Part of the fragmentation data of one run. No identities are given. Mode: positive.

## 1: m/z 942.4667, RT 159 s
strong [> 30 %] at m/z 942.4631.
weak [≤ 10 %] at m/z 296.1482 / 306.1171 / 324.1476 / 571.6186 / 611.2581 / 619.3244 / 698.2881 / 811.3849 / 924.4725.

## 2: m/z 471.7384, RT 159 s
strong [> 30 %] at m/z 86.0952 / 132.1024.
medium [10–30 %] at m/z 245.1875 / 296.1510 / 324.1474 / 397.1832 / 397.6839.
weak [≤ 10 %] at m/z 87.0983 / 110.0713 / 341.1454.

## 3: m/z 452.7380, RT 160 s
strong [> 30 %] at m/z 263.1392.
medium [10–30 %] at m/z 321.6736 / 370.1971 / 452.7380.
weak [≤ 10 %] at m/z 120.0797 / 157.0996 / 264.1430 / 350.1777 / 361.1942 / 408.2275.

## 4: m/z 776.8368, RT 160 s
strong [> 30 %] at m/z 246.1574 / 333.1873 / 480.2622 / 627.3228 / 684.3466 / 685.3417 / 740.2751 / 768.3223 / 769.3253 / 776.8371.

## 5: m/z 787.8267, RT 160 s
strong [> 30 %] at m/z 787.8259.
medium [10–30 %] at m/z 474.7155 / 475.7204.
weak [≤ 10 %] at m/z 293.1714 / 447.2053 / 475.2142 / 519.1775 / 720.8780 / 777.3350 / 778.8232.

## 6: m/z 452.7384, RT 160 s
strong [> 30 %] at m/z 263.1396.
medium [10–30 %] at m/z 264.1426 / 443.7365 / 452.7366.
weak [≤ 10 %] at m/z 185.0919 / 195.1123 / 350.1721 / 361.1881 / 370.1963 / 370.6966.

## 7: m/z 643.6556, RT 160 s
strong [> 30 %] at m/z 173.1286 / 201.1238 / 272.1595 / 580.2661 / 643.6544.
medium [10–30 %] at m/z 174.1325 / 197.1274 / 253.1185 / 322.1868 / 514.2800.

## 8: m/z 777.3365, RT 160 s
strong [> 30 %] at m/z 333.1868 / 480.2605 / 684.3455.
medium [10–30 %] at m/z 344.1128 / 382.1772 / 497.2009 / 627.3307 / 643.7803 / 768.8240 / 775.3586.

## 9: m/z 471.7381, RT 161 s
strong [> 30 %] at m/z 86.0953 / 325.1499.
medium [10–30 %] at m/z 132.1036 / 159.0953 / 245.1884 / 295.0746 / 296.1502 / 324.1446 / 351.1043 / 397.1892.

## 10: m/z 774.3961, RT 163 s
strong [> 30 %] at m/z 774.3958.
medium [10–30 %] at m/z 257.1618 / 299.1626 / 303.1342 / 393.2213 / 559.9943 / 728.2852 / 753.1917 / 754.0339 / 768.8254.

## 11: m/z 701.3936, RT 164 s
strong [> 30 %] at m/z 644.0048 / 701.3973.
medium [10–30 %] at m/z 645.0195.
weak [≤ 10 %] at m/z 172.0987 / 368.9739 / 434.1711 / 491.9655 / 505.2599 / 619.1344 / 687.3445.

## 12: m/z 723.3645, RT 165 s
strong [> 30 %] at m/z 272.1623 / 367.2355 / 395.2381 / 540.2585 / 591.6210 / 591.9528 / 592.2892 / 723.3670.
medium [10–30 %] at m/z 173.1324 / 540.5976.

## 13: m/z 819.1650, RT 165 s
strong [> 30 %] at m/z 263.1433 / 264.1380 / 578.2836 / 815.4548 / 819.1643.
medium [10–30 %] at m/z 353.1374 / 644.0086 / 728.6270 / 772.9022 / 812.3723.

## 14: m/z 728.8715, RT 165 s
strong [> 30 %] at m/z 728.8712.
medium [10–30 %] at m/z 172.0713 / 231.0959 / 240.1443 / 298.0218 / 335.1877 / 555.2744 / 724.6312.
weak [≤ 10 %] at m/z 282.1438 / 603.7986.

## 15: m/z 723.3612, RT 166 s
strong [> 30 %] at m/z 143.1189 / 173.0802 / 181.1131 / 550.3078 / 589.8810 / 591.6265 / 592.2911 / 644.0042 / 716.3381 / 723.3562.

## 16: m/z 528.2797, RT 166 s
strong [> 30 %] at m/z 86.0951 / 132.1022.
medium [10–30 %] at m/z 166.0604 / 245.1856 / 251.1522 / 397.1876 / 453.7306 / 454.2309.
weak [≤ 10 %] at m/z 437.2296 / 528.2793.

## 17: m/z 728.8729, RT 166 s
strong [> 30 %] at m/z 728.8705.
medium [10–30 %] at m/z 172.0710.
weak [≤ 10 %] at m/z 129.1007 / 239.1541 / 273.1291 / 406.1587 / 433.2320 / 562.2863 / 660.8293 / 724.3668.

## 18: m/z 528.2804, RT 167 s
strong [> 30 %] at m/z 86.0953 / 132.1020.
medium [10–30 %] at m/z 234.1281 / 245.1897 / 251.1497 / 437.2301 / 453.7244.
weak [≤ 10 %] at m/z 246.1877 / 406.1945 / 454.2281.

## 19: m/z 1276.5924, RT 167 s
strong [> 30 %] at m/z 1276.5880.
medium [10–30 %] at m/z 344.1830 / 471.1845 / 1047.9613 / 1170.5210.
weak [≤ 10 %] at m/z 215.1381 / 1048.9681 / 1049.4900 / 1169.5249 / 1268.1018.

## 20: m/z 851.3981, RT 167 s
strong [> 30 %] at m/z 86.0948 / 344.1811 / 457.2682 / 471.1873 / 585.2602 / 585.7639 / 635.2911 / 682.2857 / 691.8344 / 692.3239.

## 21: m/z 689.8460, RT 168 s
strong [> 30 %] at m/z 144.0771 / 172.0728 / 252.1114 / 401.2015 / 451.2323 / 541.2849 / 550.2891 / 614.8106 / 671.8467 / 689.8385.

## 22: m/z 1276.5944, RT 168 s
strong [> 30 %] at m/z 1276.5914.
medium [10–30 %] at m/z 187.1436 / 344.1820 / 457.2663 / 927.4605 / 1047.9875 / 1169.5299 / 1170.5385 / 1171.5417 / 1268.0867.

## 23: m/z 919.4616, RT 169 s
strong [> 30 %] at m/z 919.4553.
medium [10–30 %] at m/z 459.2286 / 487.2159 / 545.7907 / 688.5693 / 786.0820 / 862.4453 / 903.4324 / 915.6597 / 916.9146.

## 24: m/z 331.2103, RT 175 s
strong [> 30 %] at m/z 331.2097.
medium [10–30 %] at m/z 301.1226.
weak [≤ 10 %] at m/z 128.1144 / 212.0927 / 232.1249 / 283.1117 / 287.1439 / 300.1348 / 314.0940 / 315.1318.

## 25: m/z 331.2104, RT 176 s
strong [> 30 %] at m/z 283.1108 / 331.2103.
medium [10–30 %] at m/z 213.1068 / 241.0969 / 255.1094 / 284.1092 / 301.1223 / 329.1965.
weak [≤ 10 %] at m/z 295.2087 / 303.0256.

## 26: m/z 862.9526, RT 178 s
strong [> 30 %] at m/z 201.1225 / 817.7447 / 862.9520.
medium [10–30 %] at m/z 173.1323 / 233.1280 / 272.1619 / 817.5891 / 817.9261 / 818.1127 / 857.9207.

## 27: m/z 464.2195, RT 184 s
strong [> 30 %] at m/z 297.1237 / 464.2197.
medium [10–30 %] at m/z 288.1609.
weak [≤ 10 %] at m/z 155.0854 / 210.1173 / 253.1950 / 289.1602 / 289.1832 / 298.1331 / 446.9779.

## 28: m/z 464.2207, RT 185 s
strong [> 30 %] at m/z 464.2215.
medium [10–30 %] at m/z 297.1237.
weak [≤ 10 %] at m/z 137.0579 / 211.0901 / 264.1550 / 269.1269 / 271.2203 / 285.1263 / 288.1631 / 458.7744.

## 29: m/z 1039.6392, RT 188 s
strong [> 30 %] at m/z 1039.6433.
medium [10–30 %] at m/z 204.0921 / 367.1580 / 498.2516 / 747.9720 / 780.4355 / 795.4669 / 908.5328 / 1021.8417 / 1022.0089.

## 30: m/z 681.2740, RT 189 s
strong [> 30 %] at m/z 299.1395 / 430.1681.
medium [10–30 %] at m/z 164.9311 / 257.0919 / 268.1255 / 285.1230 / 299.2684 / 392.9053 / 475.1675 / 575.9813.

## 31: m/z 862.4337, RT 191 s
strong [> 30 %] at m/z 120.0804 / 129.1022 / 130.0622 / 136.0757 / 159.0920 / 217.1353 / 373.2078 / 638.3036 / 686.9863 / 687.3694.

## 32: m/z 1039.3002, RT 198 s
strong [> 30 %] at m/z 215.1391 / 328.2264 / 343.2112 / 427.2871 / 1035.1283.
medium [10–30 %] at m/z 167.1165 / 440.2105 / 457.2685 / 802.4775 / 1006.8358.

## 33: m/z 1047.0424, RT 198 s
strong [> 30 %] at m/z 204.0897 / 274.0938 / 275.1006 / 292.1088 / 343.2105.
medium [10–30 %] at m/z 120.0817 / 161.0941 / 293.1081 / 344.2109 / 1032.4207.

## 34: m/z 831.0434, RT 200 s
strong [> 30 %] at m/z 343.2095.
medium [10–30 %] at m/z 120.0792 / 187.1452 / 215.1396 / 328.2223 / 344.2125 / 427.2951.
weak [≤ 10 %] at m/z 254.1601 / 261.1622 / 809.1558.

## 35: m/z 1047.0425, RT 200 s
strong [> 30 %] at m/z 204.0880 / 274.0959 / 292.1023 / 343.2072 / 1044.8075 / 1047.0348.
medium [10–30 %] at m/z 126.0561 / 217.0846 / 328.2236 / 1044.3512.

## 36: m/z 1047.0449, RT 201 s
strong [> 30 %] at m/z 138.0523 / 204.0894 / 274.0946 / 292.1046 / 343.2110 / 1047.0367.
medium [10–30 %] at m/z 168.0618 / 189.0916 / 205.0882 / 366.1388.

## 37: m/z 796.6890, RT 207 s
strong [> 30 %] at m/z 86.0960 / 792.1855 / 792.4371 / 792.6900 / 796.6843.
medium [10–30 %] at m/z 129.0993 / 130.0515 / 282.1458 / 299.1752 / 735.0483.

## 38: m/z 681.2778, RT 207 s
strong [> 30 %] at m/z 299.1400.
medium [10–30 %] at m/z 300.1445 / 301.1449 / 649.2568 / 674.9902.
weak [≤ 10 %] at m/z 120.0813 / 136.0739 / 362.9360 / 429.1736 / 664.2931.

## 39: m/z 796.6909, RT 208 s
strong [> 30 %] at m/z 86.0959 / 792.1948 / 792.4420 / 796.6894.
medium [10–30 %] at m/z 120.0784 / 282.1445 / 693.8911 / 791.9279 / 792.6752 / 792.9293.

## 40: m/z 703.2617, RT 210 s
strong [> 30 %] at m/z 644.0140.
medium [10–30 %] at m/z 86.0947 / 257.1322 / 451.1549 / 534.2080 / 588.6259 / 603.2437 / 623.6788 / 644.9996 / 683.2226.

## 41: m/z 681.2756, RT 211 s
strong [> 30 %] at m/z 299.1391 / 429.1655.
medium [10–30 %] at m/z 299.1017 / 300.1474 / 430.1735 / 431.1781.
weak [≤ 10 %] at m/z 141.0777 / 482.1912 / 563.7776 / 620.2089.

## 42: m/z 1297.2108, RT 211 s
strong [> 30 %] at m/z 138.0553 / 230.1125 / 1167.8628 / 1252.6586 / 1269.9316 / 1282.1846 / 1286.0079 / 1286.6562 / 1287.9161 / 1291.2018.

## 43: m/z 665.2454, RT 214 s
strong [> 30 %] at m/z 315.1350 / 333.1094 / 443.1438 / 529.2141 / 587.2131 / 665.2499.
medium [10–30 %] at m/z 315.0998 / 316.1362 / 461.1569 / 629.2275.

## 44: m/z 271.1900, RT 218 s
strong [> 30 %] at m/z 271.1886.
medium [10–30 %] at m/z 253.1762 / 255.1603.
weak [≤ 10 %] at m/z 135.0023 / 174.9961 / 225.1960 / 256.2645 / 257.9929.

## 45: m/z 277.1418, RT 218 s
strong [> 30 %] at m/z 275.2780.
medium [10–30 %] at m/z 194.8654 / 256.0050.
weak [≤ 10 %] at m/z 135.1153 / 166.9433.

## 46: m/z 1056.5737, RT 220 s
strong [> 30 %] at m/z 204.0867 / 1056.5741.
medium [10–30 %] at m/z 138.0573 / 169.1347 / 802.4496 / 875.7886 / 896.4816 / 1012.2813 / 1032.7477 / 1054.8553.

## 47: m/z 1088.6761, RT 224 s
strong [> 30 %] at m/z 120.0790 / 136.0750 / 147.0763 / 248.1247 / 416.2145 / 417.2236.
medium [10–30 %] at m/z 86.0959 / 283.1398 / 399.1938 / 1086.0514.

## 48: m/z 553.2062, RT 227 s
strong [> 30 %] at m/z 377.1738 / 553.2063.
medium [10–30 %] at m/z 378.1750 / 437.6854 / 466.7741.
weak [≤ 10 %] at m/z 159.0303 / 202.1093 / 223.1458 / 260.8210 / 380.1096.

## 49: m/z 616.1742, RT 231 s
strong [> 30 %] at m/z 557.1613 / 616.1783.
medium [10–30 %] at m/z 132.0762 / 267.9412 / 413.9794 / 475.9937 / 476.9746 / 498.1535 / 554.7863 / 614.1796.

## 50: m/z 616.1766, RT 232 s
strong [> 30 %] at m/z 616.1763.
medium [10–30 %] at m/z 614.1841.
weak [≤ 10 %] at m/z 289.9481 / 307.0293 / 498.1505 / 516.0341 / 540.0047 / 557.1646 / 558.0160 / 558.1645.

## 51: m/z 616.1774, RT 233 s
strong [> 30 %] at m/z 616.1783.
medium [10–30 %] at m/z 557.1642.
weak [≤ 10 %] at m/z 413.9728 / 484.1264 / 498.1509 / 499.1574 / 555.1752 / 558.1680 / 559.1711 / 614.1819.

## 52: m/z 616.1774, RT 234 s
strong [> 30 %] at m/z 616.1771.
medium [10–30 %] at m/z 557.1643.
weak [≤ 10 %] at m/z 497.1514 / 498.1507 / 499.1538 / 555.1649 / 556.1732 / 558.1653 / 559.1730 / 614.1829.

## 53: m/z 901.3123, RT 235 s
strong [> 30 %] at m/z 616.1776 / 617.1831.
medium [10–30 %] at m/z 557.1584 / 618.1899.
weak [≤ 10 %] at m/z 277.1722 / 616.1008 / 755.3035 / 831.4199 / 832.4435 / 894.7736.

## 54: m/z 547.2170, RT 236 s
strong [> 30 %] at m/z 529.2123 / 530.1979 / 531.2046 / 547.2116.
medium [10–30 %] at m/z 257.0918 / 299.1099 / 314.1125 / 341.1082 / 394.1447 / 511.2062.

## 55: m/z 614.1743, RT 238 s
strong [> 30 %] at m/z 498.1557 / 557.1636 / 558.1699.
medium [10–30 %] at m/z 499.1505 / 614.1696.
weak [≤ 10 %] at m/z 357.2047 / 496.1569 / 500.1535 / 543.1515 / 572.1394.

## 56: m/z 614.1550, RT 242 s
strong [> 30 %] at m/z 387.1856 / 498.1492 / 557.1642 / 558.1669.
medium [10–30 %] at m/z 379.3048 / 499.1601 / 500.1489 / 555.1629 / 572.1490 / 612.2335.

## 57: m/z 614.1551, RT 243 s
strong [> 30 %] at m/z 251.1140 / 557.1606 / 558.1646 / 572.1520 / 573.1360 / 599.2446.
medium [10–30 %] at m/z 185.1337 / 384.9054 / 559.1835 / 576.1866.

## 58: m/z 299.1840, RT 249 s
strong [> 30 %] at m/z 299.1854.
weak [≤ 10 %] at m/z 135.1150 / 151.1122 / 186.9185 / 249.1183 / 253.2289 / 257.2454 / 281.2421.

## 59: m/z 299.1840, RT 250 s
strong [> 30 %] at m/z 299.1861.
medium [10–30 %] at m/z 155.0901 / 263.1996 / 275.1045.
weak [≤ 10 %] at m/z 135.1162 / 204.0632 / 220.9646 / 260.9496 / 282.2860.

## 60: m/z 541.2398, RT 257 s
strong [> 30 %] at m/z 541.2474.
medium [10–30 %] at m/z 365.2118.
weak [≤ 10 %] at m/z 366.2082 / 370.7964 / 441.1786 / 454.8573 / 457.2978 / 498.8977 / 503.2043 / 539.3366.

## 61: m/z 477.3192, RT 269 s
strong [> 30 %] at m/z 477.3171.
medium [10–30 %] at m/z 149.1314 / 227.1421 / 299.1278 / 311.2037 / 371.9363 / 427.3008.
weak [≤ 10 %] at m/z 216.9615 / 360.1924 / 424.3482.

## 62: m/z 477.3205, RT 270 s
strong [> 30 %] at m/z 477.3186.
medium [10–30 %] at m/z 205.1092 / 418.2099 / 433.0426 / 455.1312 / 475.3325.
weak [≤ 10 %] at m/z 287.1303 / 391.1385 / 423.3029 / 443.3357.

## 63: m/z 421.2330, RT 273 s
strong [> 30 %] at m/z 421.2367.
medium [10–30 %] at m/z 181.1262 / 281.0049 / 303.1891 / 321.1418 / 321.9380 / 332.9032 / 378.0195 / 419.1796 / 419.2675.

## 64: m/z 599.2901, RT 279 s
strong [> 30 %] at m/z 313.1546.
medium [10–30 %] at m/z 237.1090 / 314.1571 / 341.3049 / 403.9818 / 544.0643.
weak [≤ 10 %] at m/z 169.0723 / 466.5566 / 555.2302 / 596.3225.

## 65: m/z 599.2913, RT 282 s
strong [> 30 %] at m/z 313.1576 / 341.3088.
medium [10–30 %] at m/z 117.9563 / 299.1399 / 314.1626 / 337.1734 / 342.3146 / 411.3187 / 466.1837 / 467.2021.

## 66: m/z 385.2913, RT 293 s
strong [> 30 %] at m/z 385.2923.
medium [10–30 %] at m/z 167.1060 / 345.2162.
weak [≤ 10 %] at m/z 209.1517 / 249.8756 / 249.9688 / 325.2257 / 340.3234 / 383.1995.

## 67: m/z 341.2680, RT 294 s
strong [> 30 %] at m/z 341.2691.
medium [10–30 %] at m/z 199.0439 / 310.3108.
weak [≤ 10 %] at m/z 135.9288 / 143.0143 / 231.2072 / 265.2097 / 320.2465 / 339.2523 / 339.2775.

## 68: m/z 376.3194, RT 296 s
strong [> 30 %] at m/z 376.3220.
medium [10–30 %] at m/z 111.0764 / 297.2294.
weak [≤ 10 %] at m/z 137.1324 / 231.1776 / 254.8372 / 309.8574 / 321.2436 / 329.2781 / 341.2837.

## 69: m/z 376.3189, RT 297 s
strong [> 30 %] at m/z 376.3166.
medium [10–30 %] at m/z 82.0247 / 161.1284 / 245.2263 / 249.1922 / 341.2496 / 357.2850.
weak [≤ 10 %] at m/z 239.2456 / 308.7833 / 324.2763.

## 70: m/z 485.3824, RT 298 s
strong [> 30 %] at m/z 197.1964 / 210.1086 / 210.1943 / 285.2588 / 319.2274 / 319.2667 / 389.3338 / 423.3562 / 430.3458 / 431.3575.

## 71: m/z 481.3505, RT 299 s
strong [> 30 %] at m/z 481.3523.
medium [10–30 %] at m/z 479.3290 / 479.3860.
weak [≤ 10 %] at m/z 80.9462 / 99.0811 / 341.3073 / 344.2236 / 403.3579 / 405.3341 / 478.3986.

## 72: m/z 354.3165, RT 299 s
strong [> 30 %] at m/z 313.2912 / 331.3076.
medium [10–30 %] at m/z 75.0249 / 77.0026 / 117.0732 / 131.0858 / 132.9839 / 141.1166 / 337.2775 / 354.3154.

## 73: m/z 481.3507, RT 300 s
strong [> 30 %] at m/z 481.3558.
medium [10–30 %] at m/z 479.3320.
weak [≤ 10 %] at m/z 277.2142 / 303.2386 / 339.2535 / 405.3375 / 423.3375 / 429.3385 / 447.3318 / 449.3611.

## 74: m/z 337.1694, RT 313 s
strong [> 30 %] at m/z 225.0419 / 337.1675.
medium [10–30 %] at m/z 154.9987 / 170.9966 / 177.1677 / 189.0035 / 203.0243 / 226.0431 / 239.0652 / 335.2778.

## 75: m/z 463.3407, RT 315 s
strong [> 30 %] at m/z 183.0998 / 463.3418.
medium [10–30 %] at m/z 209.1155 / 239.1638 / 247.1678 / 275.1927 / 303.2336.
weak [≤ 10 %] at m/z 265.1823 / 461.3243 / 461.3525.

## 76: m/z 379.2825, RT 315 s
strong [> 30 %] at m/z 377.3229 / 379.2841.
weak [≤ 10 %] at m/z 337.1647 / 362.3145 / 376.3220.

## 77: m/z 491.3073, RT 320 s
strong [> 30 %] at m/z 489.3541 / 491.3106.
medium [10–30 %] at m/z 99.0808 / 135.1167 / 211.0725 / 211.1335 / 237.1486 / 268.1429 / 440.3620 / 488.3450.

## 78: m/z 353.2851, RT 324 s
strong [> 30 %] at m/z 353.2801.
medium [10–30 %] at m/z 331.3042.
weak [≤ 10 %] at m/z 147.0855 / 157.1078 / 175.1508 / 249.1456 / 312.1529 / 331.1835 / 335.1828 / 351.2559.

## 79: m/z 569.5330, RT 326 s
strong [> 30 %] at m/z 569.5324.
weak [≤ 10 %] at m/z 317.2502 / 391.3558 / 407.3205 / 532.4667 / 551.5195 / 552.5269 / 566.4433 / 566.5715 / 567.3987.

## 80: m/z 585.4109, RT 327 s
strong [> 30 %] at m/z 361.2330 / 585.4095.
medium [10–30 %] at m/z 362.2393.
weak [≤ 10 %] at m/z 185.0087 / 299.1444 / 300.1481 / 327.2256 / 363.2408 / 583.2529 / 583.3965.

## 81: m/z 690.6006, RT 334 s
strong [> 30 %] at m/z 332.2928 / 381.2965.
medium [10–30 %] at m/z 333.2896.
weak [≤ 10 %] at m/z 216.9237 / 260.0999 / 354.2099 / 355.2503 / 406.9385 / 537.3635 / 688.4880.

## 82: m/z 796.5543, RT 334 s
strong [> 30 %] at m/z 437.1915 / 796.5536.
medium [10–30 %] at m/z 233.2258 / 381.2952 / 437.3557 / 462.3591 / 521.3455 / 527.1025 / 564.9231 / 651.3209.

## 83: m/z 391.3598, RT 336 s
strong [> 30 %] at m/z 391.3579.
medium [10–30 %] at m/z 80.9467 / 196.0911 / 277.2868 / 349.2957 / 350.2765 / 357.2856 / 375.3249.
weak [≤ 10 %] at m/z 331.1783 / 373.3515.

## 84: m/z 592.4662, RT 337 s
strong [> 30 %] at m/z 277.2122 / 449.3799 / 557.4524 / 559.4697 / 575.4668 / 576.4741 / 577.4915 / 589.4426 / 589.5615 / 592.4695.

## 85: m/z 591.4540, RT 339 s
strong [> 30 %] at m/z 339.2518 / 591.4567.
medium [10–30 %] at m/z 279.2321 / 557.4554 / 559.4637 / 575.4648 / 576.4760 / 577.4860 / 588.5582 / 589.4470.

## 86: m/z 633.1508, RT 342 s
strong [> 30 %] at m/z 633.1510.
weak [≤ 10 %] at m/z 224.0654 / 225.0636 / 357.0648 / 371.1013 / 372.1074 / 373.1040 / 595.4241 / 631.3660 / 631.4381.

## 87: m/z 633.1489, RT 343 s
strong [> 30 %] at m/z 633.1497.
medium [10–30 %] at m/z 630.2391 / 630.4520 / 631.4543.
weak [≤ 10 %] at m/z 306.0962 / 329.2292 / 332.1030 / 357.0652 / 373.0990 / 630.4828.

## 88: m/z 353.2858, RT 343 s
strong [> 30 %] at m/z 77.0042 / 142.9896 / 156.1448 / 228.1993 / 234.1640 / 291.1983 / 314.2925 / 331.2569 / 331.2986 / 342.2389.

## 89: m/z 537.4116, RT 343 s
strong [> 30 %] at m/z 537.4128.
medium [10–30 %] at m/z 339.2525.
weak [≤ 10 %] at m/z 245.1564 / 261.1468 / 282.2818 / 319.2274 / 340.2527 / 363.1805 / 534.4088 / 535.3906.

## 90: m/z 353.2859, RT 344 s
strong [> 30 %] at m/z 353.2820.
medium [10–30 %] at m/z 331.3004.
weak [≤ 10 %] at m/z 111.1181 / 121.0571 / 131.0914 / 139.1422 / 230.1490 / 233.1065 / 251.1655 / 265.1434.

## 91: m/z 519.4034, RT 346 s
strong [> 30 %] at m/z 239.1633 / 519.4032.
medium [10–30 %] at m/z 240.1670 / 303.2311.
weak [≤ 10 %] at m/z 237.1479 / 304.2364 / 377.2637 / 517.3880.

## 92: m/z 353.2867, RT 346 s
strong [> 30 %] at m/z 353.2833.
medium [10–30 %] at m/z 137.0607 / 139.0751 / 237.1109 / 331.2993 / 331.3211 / 351.2940.
weak [≤ 10 %] at m/z 127.0993 / 194.0910 / 199.0385.

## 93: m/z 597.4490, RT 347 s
strong [> 30 %] at m/z 595.4335 / 597.4518.
medium [10–30 %] at m/z 391.3638 / 405.3745 / 435.3496 / 559.4747 / 560.4737 / 577.4816 / 594.4794.
weak [≤ 10 %] at m/z 579.4966.

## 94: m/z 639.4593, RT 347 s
strong [> 30 %] at m/z 639.4601.
medium [10–30 %] at m/z 359.2173 / 361.2354 / 637.4454.
weak [≤ 10 %] at m/z 362.2411 / 425.1413 / 636.4305 / 636.4986 / 637.3914 / 637.4927.

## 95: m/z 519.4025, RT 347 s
strong [> 30 %] at m/z 239.1633 / 519.4016.
medium [10–30 %] at m/z 240.1666 / 303.2292.
weak [≤ 10 %] at m/z 237.1476 / 241.1724 / 304.2327 / 505.4287 / 517.3842.

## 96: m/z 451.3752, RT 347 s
strong [> 30 %] at m/z 451.3749.
medium [10–30 %] at m/z 449.3636.
weak [≤ 10 %] at m/z 79.0543 / 123.0398 / 213.1615 / 245.2321 / 394.2615 / 405.3720 / 406.9105 / 449.3315.

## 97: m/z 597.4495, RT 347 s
strong [> 30 %] at m/z 435.3467 / 559.4696 / 577.4839 / 595.4316 / 597.4489.
medium [10–30 %] at m/z 203.1299 / 279.2340 / 405.3723 / 560.4709 / 594.4819.

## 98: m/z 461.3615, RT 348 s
strong [> 30 %] at m/z 461.3609.
medium [10–30 %] at m/z 147.1091 / 235.1026 / 257.1671 / 257.8834 / 341.1892 / 395.2335 / 427.3815 / 445.3718 / 458.3098.

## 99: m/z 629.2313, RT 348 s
strong [> 30 %] at m/z 331.1022.
medium [10–30 %] at m/z 230.1686 / 332.1183 / 343.1014 / 344.1050 / 355.0728 / 589.3862 / 627.3849 / 627.4566 / 629.2313.

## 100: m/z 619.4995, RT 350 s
strong [> 30 %] at m/z 617.4754.
medium [10–30 %] at m/z 337.2352 / 540.0089.
weak [≤ 10 %] at m/z 269.9364 / 339.2527 / 415.9757 / 455.9866 / 475.9954 / 477.9932 / 616.4731.

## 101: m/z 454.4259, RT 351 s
strong [> 30 %] at m/z 166.1240 / 184.1346 / 270.3161 / 436.4178 / 454.4319.
medium [10–30 %] at m/z 138.1281 / 185.1408 / 268.2931 / 408.4368 / 437.4313.

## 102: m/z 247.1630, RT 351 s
strong [> 30 %] at m/z 124.0871.
medium [10–30 %] at m/z 80.9461 / 125.0927 / 148.0867 / 165.1167.
weak [≤ 10 %] at m/z 190.0472 / 204.8495 / 207.1382 / 235.8892.

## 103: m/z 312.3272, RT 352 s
strong [> 30 %] at m/z 312.3268.
weak [≤ 10 %] at m/z 116.1042 / 181.1992 / 184.8865 / 254.8782 / 269.2493 / 269.3028 / 291.8438 / 308.8995 / 310.3169.

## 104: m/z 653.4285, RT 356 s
strong [> 30 %] at m/z 373.1715 / 391.1968 / 392.1973 / 393.1927.
medium [10–30 %] at m/z 256.8337 / 389.1812 / 621.4390 / 650.4955 / 651.4136 / 651.4671.

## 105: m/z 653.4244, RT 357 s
strong [> 30 %] at m/z 373.1911 / 391.1974 / 393.1977 / 653.4268.
medium [10–30 %] at m/z 170.9930 / 282.2775 / 389.1872 / 392.1989 / 619.4190 / 651.4548.

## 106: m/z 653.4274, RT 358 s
strong [> 30 %] at m/z 373.1942 / 391.2032 / 392.2063 / 393.1873 / 653.4221.
medium [10–30 %] at m/z 170.9644 / 185.0106 / 262.0356 / 317.2810 / 650.3516.

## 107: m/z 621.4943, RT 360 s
strong [> 30 %] at m/z 619.4899.
medium [10–30 %] at m/z 339.2485 / 540.0034 / 621.4987.
weak [≤ 10 %] at m/z 393.9782 / 413.9756 / 475.9907 / 477.9930 / 558.0154 / 618.4877.

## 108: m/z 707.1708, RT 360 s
strong [> 30 %] at m/z 707.1693.
weak [≤ 10 %] at m/z 178.1134 / 297.0854 / 355.0659 / 357.0726 / 372.1005 / 431.0862 / 447.0999 / 644.4395 / 703.4282.

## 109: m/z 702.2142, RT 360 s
strong [> 30 %] at m/z 297.0865 / 355.0735 / 371.1056 / 372.1036 / 429.0942 / 430.0920 / 445.1227 / 663.4518.
medium [10–30 %] at m/z 281.0538 / 641.4747.

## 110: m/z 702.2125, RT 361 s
strong [> 30 %] at m/z 223.0641 / 297.0847 / 355.0679 / 356.0695 / 371.1031 / 372.1043 / 429.0840 / 445.1239.
medium [10–30 %] at m/z 341.0135 / 663.4584.

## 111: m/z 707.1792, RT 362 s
strong [> 30 %] at m/z 207.0323 / 299.0638 / 356.0739 / 357.0652 / 371.1052 / 372.1021 / 373.1029 / 430.0934 / 445.1311 / 447.1191.

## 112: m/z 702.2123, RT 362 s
strong [> 30 %] at m/z 223.0653 / 281.0506 / 297.0829 / 299.0555 / 341.0171 / 355.0737 / 357.0724 / 371.1021 / 372.1024 / 445.1183.

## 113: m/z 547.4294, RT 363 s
strong [> 30 %] at m/z 107.9669 / 217.0726 / 282.2778 / 405.2974 / 462.9437 / 462.9991 / 528.5137 / 545.4156 / 545.5018 / 547.4293.

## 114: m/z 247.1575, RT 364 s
strong [> 30 %] at m/z 124.0870.
medium [10–30 %] at m/z 148.0855.
weak [≤ 10 %] at m/z 125.0839 / 189.1102.

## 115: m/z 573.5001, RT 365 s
strong [> 30 %] at m/z 265.2061 / 282.2605 / 294.0051 / 317.2146 / 327.2285 / 335.2526 / 389.3394 / 417.1573 / 417.3380 / 427.3608.

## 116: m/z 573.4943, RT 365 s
strong [> 30 %] at m/z 573.4986.
weak [≤ 10 %] at m/z 162.9053 / 173.1495 / 235.1743 / 239.0916 / 246.2451 / 259.2022 / 299.2613 / 323.2527 / 571.3769.

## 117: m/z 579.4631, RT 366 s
strong [> 30 %] at m/z 559.4802 / 560.4734 / 577.4062 / 579.4650.
medium [10–30 %] at m/z 307.2671 / 406.3841 / 450.3528 / 543.4501 / 576.4695 / 577.5079.

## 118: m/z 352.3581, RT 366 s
strong [> 30 %] at m/z 352.3611.
medium [10–30 %] at m/z 154.8849 / 283.2561 / 304.8319 / 308.1916 / 313.3123 / 317.3299 / 331.2963 / 335.3358 / 350.2188.

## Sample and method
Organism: Homo sapiens
Acquired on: maXis
Preparation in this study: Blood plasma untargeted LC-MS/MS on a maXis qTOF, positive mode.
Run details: method: LC-MS/MS positive mode maXis; time: 120 min after dosing; material: blood plasma; treatment: probe drugs (omeprazole, dextromethorphan, caffeine, midazolam); clinical group: after antibiotics
Data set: INN - Drug Metabolism Blood
Accession: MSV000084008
